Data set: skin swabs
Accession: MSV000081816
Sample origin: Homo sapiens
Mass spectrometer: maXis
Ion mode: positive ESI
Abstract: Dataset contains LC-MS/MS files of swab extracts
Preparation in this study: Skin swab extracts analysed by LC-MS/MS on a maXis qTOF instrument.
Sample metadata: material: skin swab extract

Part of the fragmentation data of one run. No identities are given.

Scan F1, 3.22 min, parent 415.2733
89.058=1000 | 133.086=336 | 134.091=502
150.082=332 | 176.066=379 | 177.111=450
228.112=313 | 235.108=327 | 240.874=427
263.187=422 | 309.188=341 | 317.789=427
322.188=403 | 331.147=327 | 380.121=365
392.191=318 | 413.205=692 | 413.714=351

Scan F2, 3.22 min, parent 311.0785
99.114=103 | 101.056=112 | 121.038=119
126.067=152 | 170.049=71 | 211.249=96
218.018=386 | 219.024=172 | 253.289=81
257.091=190 | 258.229=78 | 263.226=83
268.135=122 | 272.891=86 | 277.142=90
291.135=71 | 309.138=205 | 311.080=1000

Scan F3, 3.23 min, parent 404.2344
103.038=239 | 110.065=198 | 133.084=423
193.048=1000 | 195.057=193 | 199.124=198
221.139=453 | 245.115=175 | 259.163=193
261.130=175 | 274.946=198 | 332.177=237
345.022=198 | 347.164=248 | 387.170=315
388.160=271 | 395.225=310 | 404.233=218

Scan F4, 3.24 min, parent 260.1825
112.992=24 | 130.120=177 | 131.125=31
169.115=27 | 170.120=37 | 177.113=26
188.125=220 | 195.067=36 | 203.192=31
215.083=8 | 216.148=38 | 230.251=23
240.976=31 | 242.135=19 | 242.210=15
245.143=27 | 260.183=1000

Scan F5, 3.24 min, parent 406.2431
89.060=594 | 102.067=73 | 133.084=587
134.090=115 | 146.094=180 | 155.099=78
168.107=73 | 177.110=1000 | 193.049=690
199.126=102 | 201.113=91 | 221.138=287
237.073=222 | 265.163=94 | 369.131=79
387.162=184 | 388.164=84 | 406.247=453

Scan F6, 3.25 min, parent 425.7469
89.061=387 | 133.084=1000 | 144.079=90
177.112=232 | 188.102=154 | 199.121=122
210.118=102 | 221.135=324 | 232.130=241
243.152=96 | 254.143=156 | 383.265=81
406.245=196 | 406.756=111 | 407.247=79
417.238=433 | 417.745=164 | 418.234=79

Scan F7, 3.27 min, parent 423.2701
89.059=934 | 133.084=1000 | 177.113=498
195.042=219 | 209.101=208 | 221.156=241
232.130=234 | 243.151=274 | 265.162=269
274.181=297 | 279.132=215 | 298.156=262
309.231=219 | 406.239=677 | 414.768=271
415.268=267 | 415.757=347 | 420.705=231

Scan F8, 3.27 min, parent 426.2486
89.062=500 | 117.093=628 | 121.099=267
133.085=1000 | 159.112=290 | 205.142=327
217.098=293 | 254.143=530 | 266.184=398
320.177=372 | 328.159=353 | 383.256=504
397.244=301 | 398.243=395 | 416.171=417
417.231=571 | 420.744=320 | 424.685=316

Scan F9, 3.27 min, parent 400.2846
95.088=225 | 101.059=189 | 103.080=232
147.101=397 | 148.113=211 | 155.061=251
161.102=124 | 191.125=129 | 228.123=230
249.161=139 | 262.158=191 | 271.089=189
328.056=184 | 340.232=158 | 379.058=156
383.262=1000 | 398.185=132 | 398.211=122

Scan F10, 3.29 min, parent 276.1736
94.066=180 | 95.064=231 | 138.124=201
142.106=175 | 170.120=180 | 188.126=273
193.123=166 | 206.143=133 | 207.119=213
213.150=124 | 216.934=213 | 232.150=203
232.181=998 | 232.227=168 | 233.186=411
234.008=56 | 259.122=105 | 276.175=1000

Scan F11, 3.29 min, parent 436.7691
89.059=380 | 102.066=150 | 130.083=138
131.068=119 | 133.084=1000 | 134.089=166
144.078=106 | 155.097=135 | 177.111=622
178.115=109 | 199.125=319 | 221.137=483
222.141=93 | 243.155=96 | 265.165=162
309.187=116 | 428.257=280 | 428.756=132

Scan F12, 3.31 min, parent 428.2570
89.061=1000 | 103.036=121 | 133.084=662
155.093=190 | 161.118=106 | 177.113=436
186.119=132 | 191.088=121 | 212.064=106
219.122=105 | 221.138=391 | 239.145=144
263.185=108 | 265.161=167 | 280.132=148
397.239=117 | 413.241=111 | 428.251=207

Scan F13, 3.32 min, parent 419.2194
89.059=665 | 96.044=538 | 193.040=469
212.165=693 | 213.149=510 | 222.936=637
233.072=496 | 272.134=671 | 286.090=413
324.184=476 | 343.210=637 | 344.183=637
361.222=1000 | 362.219=566 | 364.225=476
367.190=524 | 410.713=560 | 417.210=462

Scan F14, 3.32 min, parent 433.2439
103.041=143 | 103.077=199 | 104.040=139
131.068=258 | 133.085=155 | 133.966=153
177.114=161 | 193.047=605 | 194.051=118
221.134=139 | 227.129=106 | 228.119=1000
251.154=197 | 281.101=112 | 339.009=120
408.218=136 | 414.077=144 | 431.184=175

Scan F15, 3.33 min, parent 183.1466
97.968=104 | 98.978=39 | 126.081=35
141.958=266 | 142.972=31 | 143.083=32
143.968=46 | 154.986=44 | 156.137=812
157.141=38 | 159.969=144 | 160.976=36
161.096=94 | 161.976=36 | 170.126=36
177.959=36 | 179.081=35 | 183.148=1000

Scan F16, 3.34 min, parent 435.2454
89.058=181 | 90.063=207 | 103.036=168
103.075=190 | 130.082=264 | 134.087=168
147.067=159 | 177.114=338 | 177.167=115
195.144=152 | 228.120=1000 | 229.121=519
250.107=157 | 272.732=205 | 278.946=135
298.176=146 | 315.144=266 | 397.237=155

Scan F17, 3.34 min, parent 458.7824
89.062=360 | 117.055=112 | 133.086=1000
133.110=74 | 175.098=95 | 177.110=649
178.110=80 | 199.126=107 | 210.111=89
221.138=232 | 222.134=130 | 243.151=89
265.165=257 | 283.170=76 | 309.193=77
353.219=122 | 450.282=259 | 450.774=94

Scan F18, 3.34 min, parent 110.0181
89.598=99 | 98.512=1000

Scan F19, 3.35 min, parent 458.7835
89.060=541 | 130.083=77 | 131.069=73
133.085=1000 | 133.111=134 | 134.088=77
175.097=160 | 177.111=594 | 210.118=95
221.137=261 | 309.193=72 | 397.249=113
415.253=69 | 439.266=72 | 441.276=141
450.275=432 | 457.225=68 | 458.783=105

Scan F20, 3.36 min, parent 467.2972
89.059=599 | 133.088=1000 | 134.092=327
175.091=193 | 177.110=191 | 179.121=172
203.131=180 | 230.154=163 | 243.152=190
265.168=318 | 298.168=256 | 356.654=155
450.278=565 | 458.787=946 | 459.283=512
461.265=322 | 465.254=215 | 467.291=240

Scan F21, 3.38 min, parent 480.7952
89.059=752 | 124.080=217 | 133.086=1000
134.087=111 | 155.100=103 | 166.086=121
177.113=553 | 177.144=101 | 199.126=129
210.112=136 | 221.137=427 | 243.154=111
265.147=104 | 353.216=175 | 397.239=145
472.295=197 | 472.804=114 | 480.792=133

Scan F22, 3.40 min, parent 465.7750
90.066=168 | 101.057=159 | 111.044=159
133.080=276 | 185.133=227 | 188.120=189
191.089=224 | 221.133=168 | 225.895=150
233.129=133 | 303.137=208 | 319.168=213
323.170=143 | 338.216=196 | 353.194=180
381.227=220 | 463.252=1000 | 464.235=276

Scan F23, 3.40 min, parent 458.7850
89.061=256 | 103.036=430 | 103.074=317
117.060=362 | 119.085=190 | 133.085=520
147.072=237 | 190.046=185 | 199.107=229
205.104=396 | 205.140=232 | 251.148=190
278.073=190 | 301.289=214 | 301.689=256
311.114=229 | 341.999=195 | 441.267=1000

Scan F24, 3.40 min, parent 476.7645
145.094=119 | 149.027=237 | 177.111=253
178.119=110 | 193.052=1000 | 194.050=235
197.124=130 | 219.097=154 | 237.073=256
238.060=159 | 243.153=177 | 264.093=98
295.168=250 | 307.091=108 | 343.128=96
349.030=147 | 351.218=120 | 475.224=260

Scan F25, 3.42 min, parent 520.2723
131.070=363 | 133.085=749 | 146.089=328
175.094=479 | 177.110=533 | 223.892=309
229.123=324 | 422.881=428 | 429.451=355
474.239=413 | 503.298=514 | 505.743=436
510.337=293 | 513.282=425 | 513.772=313
517.285=826 | 517.336=324 | 520.273=1000

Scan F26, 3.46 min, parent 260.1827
95.085=112 | 188.132=381 | 189.128=172
260.185=1000

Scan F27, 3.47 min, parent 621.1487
156.011=45 | 156.073=56 | 311.079=1000
312.082=146 | 313.075=31 | 329.957=31
332.938=52 | 413.974=32 | 606.596=34

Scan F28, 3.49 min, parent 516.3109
89.060=527 | 130.084=361 | 133.084=1000
147.099=505 | 157.088=336 | 177.112=932
178.112=419 | 193.050=285 | 221.135=769
228.131=354 | 248.180=303 | 306.155=462
339.193=256 | 399.211=256 | 410.910=267
486.787=321 | 504.292=281 | 513.226=263

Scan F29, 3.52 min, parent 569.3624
89.059=443 | 104.108=350 | 133.086=1000
155.097=419 | 177.111=386 | 177.146=423
196.098=411 | 221.132=638 | 252.166=476
266.180=390 | 322.739=362 | 339.189=345
353.249=415 | 364.222=370 | 375.734=342
560.860=537 | 561.364=683 | 566.273=451

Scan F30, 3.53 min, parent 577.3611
89.061=451 | 133.085=1000 | 134.089=169
144.076=228 | 177.111=649 | 193.048=520
210.108=144 | 221.138=335 | 281.104=148
559.369=258 | 560.346=294 | 560.844=140
563.266=339 | 568.852=867 | 569.354=731
569.851=129 | 571.327=715 | 571.844=220

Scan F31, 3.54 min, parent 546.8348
89.060=705 | 89.072=522 | 131.074=473
133.086=1000 | 147.052=473 | 221.135=512
309.184=536 | 345.654=512 | 353.226=614
397.238=599 | 453.177=497 | 454.161=493
503.242=459 | 516.561=488 | 521.786=527
529.320=836 | 531.352=570 | 538.182=459

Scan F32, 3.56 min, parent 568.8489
89.060=1000 | 131.065=225 | 133.058=174
133.086=941 | 177.109=827 | 210.116=249
221.132=388 | 232.131=188 | 243.152=216
265.166=177 | 309.190=619 | 405.761=177
413.176=179 | 525.132=168 | 560.327=181
567.206=261 | 567.290=186 | 568.850=254

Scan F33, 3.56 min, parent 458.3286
117.055=175 | 161.117=113 | 191.148=118
205.089=154 | 205.142=121 | 219.117=116
219.152=146 | 237.079=140 | 240.104=169
355.166=193 | 383.274=119 | 386.023=119
394.997=118 | 398.042=133 | 411.238=140
441.305=1000 | 442.319=146 | 458.330=677

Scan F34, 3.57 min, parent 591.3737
89.060=451 | 115.075=67 | 130.084=72
131.069=111 | 133.085=1000 | 134.091=86
175.097=57 | 177.111=449 | 178.116=72
179.123=64 | 199.125=58 | 221.136=269
232.129=75 | 265.160=65 | 353.215=114
397.239=97 | 589.318=125 | 591.372=143

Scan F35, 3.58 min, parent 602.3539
89.061=257 | 117.089=112 | 133.085=1000
134.089=99 | 166.088=107 | 177.111=348
221.136=115 | 353.220=92 | 371.230=85
582.348=80 | 590.860=191 | 591.367=174
593.349=136 | 593.840=181 | 599.386=260
599.884=225 | 600.231=76 | 602.360=229

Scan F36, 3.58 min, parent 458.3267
103.070=297 | 115.072=247 | 131.080=201
145.052=223 | 148.101=307 | 156.075=194
205.139=472 | 219.120=245 | 228.127=309
290.712=321 | 298.269=261 | 307.209=228
370.194=264 | 376.165=235 | 441.305=1000
456.305=189 | 456.351=206 | 458.333=952

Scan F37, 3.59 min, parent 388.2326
89.054=393 | 104.045=522 | 131.068=540
133.083=1000 | 158.980=436 | 161.095=331
177.112=779 | 228.114=466 | 254.072=571
257.182=497 | 273.185=423 | 289.189=540
333.167=239 | 352.242=313 | 353.168=252
377.218=252 | 382.118=190 | 386.162=362

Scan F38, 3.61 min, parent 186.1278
99.062=173 | 117.072=156 | 129.969=136
145.103=191 | 145.958=150 | 146.136=56
163.113=1000 | 164.116=294 | 182.114=132

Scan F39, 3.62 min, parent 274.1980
113.057=16 | 126.104=25 | 138.004=23
144.137=65 | 158.115=23 | 167.107=22
170.115=93 | 170.852=21 | 186.116=19
188.126=303 | 195.012=16 | 207.998=15
213.119=19 | 234.025=19 | 239.140=19
239.193=23 | 272.191=20 | 274.200=1000

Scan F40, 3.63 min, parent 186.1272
101.046=142 | 114.968=83 | 121.069=111
125.985=132 | 127.090=193 | 127.108=137
145.108=369 | 163.115=1000 | 163.154=126
186.128=906

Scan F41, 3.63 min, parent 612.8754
113.056=421 | 118.095=398 | 133.084=1000
159.098=340 | 175.095=382 | 177.110=984
179.118=386 | 190.121=394 | 213.090=344
221.137=556 | 238.115=344 | 263.163=363
265.167=490 | 273.168=359 | 287.188=822
342.702=317 | 353.208=518 | 556.272=340

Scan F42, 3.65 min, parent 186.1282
99.064=188 | 101.046=128 | 103.057=100
127.093=377 | 127.977=100 | 128.078=124
135.079=188 | 143.959=83 | 145.102=1000
163.114=769 | 163.935=140 | 169.113=48
169.989=125 | 181.956=130 | 186.128=771

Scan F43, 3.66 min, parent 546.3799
147.099=176 | 158.016=182 | 189.098=188
204.066=159 | 228.089=187 | 293.197=216
351.247=175 | 408.110=159 | 421.178=147
462.456=157 | 520.528=129 | 526.268=182
529.355=464 | 530.360=164 | 538.492=129
543.589=147 | 544.362=159 | 546.379=1000

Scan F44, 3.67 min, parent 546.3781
133.084=113 | 147.100=221 | 156.982=60
191.127=61 | 219.163=61 | 228.119=89
248.144=68 | 264.826=75 | 292.148=70
339.279=64 | 345.104=62 | 369.256=58
384.274=63 | 425.492=81 | 490.124=64
529.361=191 | 530.354=164 | 546.384=1000

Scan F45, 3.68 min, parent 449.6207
87.042=105 | 89.059=372 | 115.072=74
131.070=224 | 133.085=1000 | 134.091=143
155.097=81 | 175.103=67 | 177.113=787
178.115=95 | 199.126=79 | 221.137=203
243.146=115 | 283.173=79 | 309.201=97
331.205=70 | 414.165=83 | 431.218=79

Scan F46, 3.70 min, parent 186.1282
99.968=110 | 102.037=90 | 127.093=247
133.952=105 | 145.099=213 | 156.061=183
160.077=122 | 163.112=788 | 163.141=97
163.939=110 | 164.118=89 | 186.131=1000

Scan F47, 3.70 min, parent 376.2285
160.048=306 | 170.116=256 | 188.126=680
206.141=278 | 233.064=260 | 256.168=278
265.160=196 | 266.212=238 | 305.127=246
313.198=189 | 314.036=189 | 315.161=235
317.209=363 | 320.390=238 | 358.078=310
358.214=214 | 374.227=274 | 376.233=1000

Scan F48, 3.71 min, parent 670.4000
87.044=322 | 89.056=682 | 133.087=1000
177.114=781 | 198.123=378 | 206.138=319
219.116=285 | 221.135=578 | 225.186=344
308.995=289 | 327.208=382 | 331.961=485
393.038=322 | 463.268=489 | 622.029=863
623.033=478 | 656.414=281 | 665.634=326

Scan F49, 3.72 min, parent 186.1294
117.943=154 | 119.973=38 | 121.067=219
127.092=122 | 130.122=62 | 145.101=582
145.927=266 | 146.102=151 | 163.111=475
164.116=224 | 172.955=77 | 186.131=1000

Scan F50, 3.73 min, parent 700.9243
89.059=481 | 133.086=1000 | 134.084=274
177.113=464 | 199.127=257 | 204.098=300
221.138=560 | 224.105=277 | 252.104=260
298.170=423 | 303.197=286 | 329.179=321
394.216=257 | 442.297=297 | 609.843=280
679.422=318 | 688.142=344 | 700.924=478

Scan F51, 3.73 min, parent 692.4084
133.086=1000 | 160.086=363 | 177.113=290
193.046=469 | 220.117=359 | 251.157=401
281.165=458 | 303.131=286 | 334.141=290
358.955=385 | 389.214=374 | 528.288=317
529.329=282 | 568.310=305 | 615.337=294
649.548=302 | 686.913=336 | 690.451=286

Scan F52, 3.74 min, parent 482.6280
89.058=536 | 90.064=107 | 102.067=88
131.074=64 | 133.086=1000 | 134.089=169
135.106=59 | 166.091=68 | 177.111=960
178.113=120 | 199.125=207 | 221.137=221
228.119=68 | 265.166=149 | 276.148=61
309.187=94 | 415.254=69 | 476.931=75

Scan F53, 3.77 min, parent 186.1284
95.085=136 | 127.090=171 | 142.828=45
145.102=755 | 145.956=88 | 163.113=1000
163.938=97 | 164.113=90 | 164.172=154
181.128=139 | 186.128=741

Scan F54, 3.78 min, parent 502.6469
80.056=80 | 87.041=72 | 89.059=580
102.068=83 | 113.058=99 | 133.085=1000
155.102=113 | 166.090=115 | 175.093=80
177.111=633 | 178.121=149 | 196.078=89
219.134=123 | 221.137=240 | 243.153=83
287.148=75 | 296.192=72 | 300.197=81

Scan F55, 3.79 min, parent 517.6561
89.059=406 | 131.070=104 | 133.086=847
134.087=107 | 149.085=91 | 155.098=156
177.112=1000 | 196.087=107 | 199.122=101
216.134=101 | 219.114=95 | 221.136=374
243.146=104 | 265.164=250 | 332.175=92
353.207=155 | 397.239=92 | 503.308=96

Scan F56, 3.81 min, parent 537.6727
89.060=654 | 102.068=125 | 117.087=62
131.065=69 | 133.086=1000 | 154.102=71
166.090=66 | 175.097=103 | 177.111=689
199.123=124 | 221.138=287 | 232.128=77
243.149=65 | 265.166=88 | 295.685=113
309.186=92 | 437.226=82 | 532.330=76

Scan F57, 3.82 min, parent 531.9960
89.060=496 | 131.075=73 | 133.086=1000
144.074=82 | 155.101=94 | 166.092=88
172.139=79 | 175.096=77 | 177.111=575
190.116=133 | 202.111=81 | 221.137=426
233.069=105 | 243.156=88 | 265.162=196
309.191=116 | 433.153=91 | 528.305=83

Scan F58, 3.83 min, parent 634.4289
129.053=275 | 133.084=335 | 150.109=223
159.091=256 | 177.132=209 | 235.155=212
297.029=283 | 371.153=267 | 399.327=225
423.071=231 | 425.986=203 | 440.181=258
469.719=228 | 471.275=228 | 524.049=214
542.750=313 | 632.496=316 | 634.431=1000

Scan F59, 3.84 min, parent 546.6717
89.058=447 | 102.067=91 | 133.086=598
144.079=110 | 155.098=90 | 168.103=83
177.111=1000 | 184.106=86 | 195.085=82
199.133=92 | 221.137=551 | 265.167=269
353.224=136 | 415.253=90 | 437.245=87
485.301=127 | 496.598=85 | 544.396=117

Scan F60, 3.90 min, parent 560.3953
103.041=195 | 103.078=688 | 133.084=473
160.131=169 | 185.118=146 | 191.128=142
199.130=171 | 205.143=190 | 228.127=297
263.192=209 | 329.148=184 | 349.177=142
355.146=186 | 543.385=238 | 544.373=454
558.293=201 | 558.378=385 | 560.399=1000

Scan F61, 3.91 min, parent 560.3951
98.067=320 | 103.071=385 | 104.075=360
117.093=392 | 131.066=554 | 133.088=345
178.118=360 | 254.197=298 | 261.177=309
283.175=298 | 351.178=521 | 401.121=338
452.296=338 | 510.306=298 | 543.363=1000
544.375=388 | 558.298=442 | 558.388=331

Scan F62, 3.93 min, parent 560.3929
103.075=141 | 115.076=117 | 117.090=107
147.102=201 | 161.117=122 | 189.154=100
249.165=216 | 288.189=110 | 307.205=102
339.239=139 | 525.380=122 | 543.370=424
545.194=100 | 545.592=118 | 554.337=120
558.312=105 | 558.392=323 | 560.398=1000

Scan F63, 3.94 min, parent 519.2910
117.089=194 | 133.086=553 | 159.118=171
189.075=176 | 193.048=1000 | 228.122=679
231.134=229 | 237.072=382 | 263.170=400
286.162=190 | 297.151=204 | 397.246=173
470.740=225 | 489.986=183 | 499.343=262
501.775=180 | 502.280=354 | 513.262=206

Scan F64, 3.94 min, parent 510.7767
89.063=867 | 101.059=464 | 103.039=290
131.067=529 | 133.082=423 | 175.140=311
177.111=635 | 193.051=1000 | 226.085=338
237.074=563 | 279.072=314 | 308.185=304
310.128=287 | 333.200=304 | 365.128=307
462.241=362 | 481.273=331 | 508.388=362

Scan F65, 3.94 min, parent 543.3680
103.074=103 | 162.121=101 | 191.130=129
193.048=1000 | 194.056=136 | 292.161=103
301.700=122 | 322.196=136 | 327.314=114
338.155=116 | 340.172=95 | 389.073=126
467.322=113 | 499.219=121 | 501.260=119
510.508=102 | 535.269=108 | 543.369=259

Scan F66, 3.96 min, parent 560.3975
103.042=248 | 103.076=248 | 147.103=315
175.105=227 | 191.126=514 | 228.108=220
229.120=162 | 233.135=167 | 251.123=167
251.169=176 | 379.111=183 | 425.281=176
500.009=243 | 535.987=171 | 543.374=600
551.328=224 | 558.388=255 | 560.403=1000

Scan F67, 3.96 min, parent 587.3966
101.062=423 | 103.075=359 | 133.103=491
147.102=332 | 161.120=450 | 182.059=405
253.203=350 | 279.156=532 | 331.196=400
351.235=1000 | 385.160=368 | 397.184=405
400.183=359 | 400.983=427 | 494.708=354
506.258=459 | 545.323=427 | 576.789=359

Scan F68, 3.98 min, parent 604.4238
124.078=106 | 147.101=84 | 163.114=82
177.109=108 | 191.127=84 | 265.159=91
348.656=78 | 365.159=73 | 395.194=75
423.288=86 | 463.069=99 | 474.266=75
525.946=71 | 541.088=88 | 587.400=347
588.405=114 | 602.407=123 | 604.425=1000

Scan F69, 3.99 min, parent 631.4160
86.094=284 | 89.066=326 | 103.036=394
131.071=318 | 133.085=1000 | 177.110=504
191.132=341 | 295.693=364 | 432.001=424
496.846=420 | 513.286=394 | 529.316=284
536.955=314 | 553.968=345 | 557.380=371
573.086=311 | 581.705=375 | 584.994=386

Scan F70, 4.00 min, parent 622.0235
153.050=35 | 175.093=36 | 225.056=33
322.203=31 | 360.141=32 | 372.951=31
393.965=76 | 414.965=36 | 475.980=54
532.793=34 | 539.995=46 | 551.329=36
601.278=32 | 601.724=35 | 618.411=75
620.045=36 | 620.416=42 | 622.028=1000

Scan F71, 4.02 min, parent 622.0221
151.078=43 | 193.048=80 | 225.926=47
227.931=45 | 259.089=47 | 274.929=73
285.951=47 | 289.945=63 | 303.964=57
331.945=71 | 411.978=45 | 415.973=59
455.984=56 | 475.991=47 | 477.985=57
539.987=61 | 558.019=43 | 622.026=1000

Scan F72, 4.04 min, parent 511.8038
80.056=252 | 89.062=621 | 113.053=135
133.087=1000 | 144.064=138 | 175.096=146
177.111=668 | 183.055=138 | 191.108=148
221.136=330 | 224.151=148 | 276.060=142
283.168=142 | 307.181=153 | 371.225=165
393.206=239 | 397.240=142 | 510.288=136

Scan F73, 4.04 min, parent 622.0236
89.059=25 | 133.084=66 | 177.111=94
193.049=212 | 215.081=25 | 237.077=62
271.188=22 | 292.924=32 | 331.947=35
371.234=24 | 413.734=24 | 565.364=31
604.341=25 | 615.088=23 | 618.416=34
619.281=32 | 619.415=33 | 622.027=1000

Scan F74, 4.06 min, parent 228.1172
105.926=141 | 119.084=93 | 126.077=46
145.928=137 | 182.153=67 | 183.140=72
193.081=115 | 200.186=100 | 209.045=72
209.130=69 | 211.122=109 | 228.121=1000
